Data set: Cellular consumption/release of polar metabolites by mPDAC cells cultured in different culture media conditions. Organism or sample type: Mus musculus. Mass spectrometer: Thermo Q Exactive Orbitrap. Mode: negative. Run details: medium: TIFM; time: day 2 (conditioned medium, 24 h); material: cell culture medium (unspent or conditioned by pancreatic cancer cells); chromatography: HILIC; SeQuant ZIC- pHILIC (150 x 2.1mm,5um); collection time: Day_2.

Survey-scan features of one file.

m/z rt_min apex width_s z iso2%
97.521 10.36 3.6e4 16 - -
149.316 10.36 3.5e4 25 - -
119.947 10.36 3.2e4 24 - -
86.409 10.36 3.2e4 19 - -
130.846 10.36 3.1e4 22 - -
102.876 10.36 2.9e4 25 - -
173.091 10.36 2.9e4 14 - -
423.938 10.38 1.6e5 11 - -
159.469 10.38 1.3e5 7 - -
123.903 10.38 1.3e5 92 - -
553.708 10.38 8.2e4 5 - -
753.653 10.38 7.6e4 7 - -
141.277 10.38 7.3e4 11 - -
175.039 10.38 6.1e4 13 - -
662.392 10.38 5.5e4 7 - -
350.363 10.38 5.3e4 16 - -
124.301 10.38 4.6e4 9 - -
115.973 10.38 4.3e4 8 - -
168.752 10.38 4.2e4 18 - -
105.003 10.38 4.0e4 32 - -
180.063 10.38 3.9e4 9 - -
541.270 10.38 3.8e4 8 - -
301.904 10.38 3.8e4 25 - -
211.732 10.38 3.7e4 25 - -
115.940 10.38 3.7e4 14 - -
99.418 10.38 3.7e4 25 - -
158.589 10.38 3.5e4 11 - -
179.924 10.38 3.5e4 24 - -
159.464 10.38 3.3e4 13 - -
120.547 10.38 3.2e4 7 - -
586.767 10.38 3.2e4 12 - -
75.796 10.38 3.1e4 6 - -
117.436 10.38 3.0e4 20 - -
176.459 10.38 2.9e4 21 - -
320.100 10.40 2.3e5 12 - -
159.471 10.40 1.2e5 18 - -
423.945 10.40 1.2e5 12 - -
303.135 10.40 1.0e5 11 - -
753.665 10.40 8.0e4 18 - -
167.037 10.40 7.0e4 8 - -
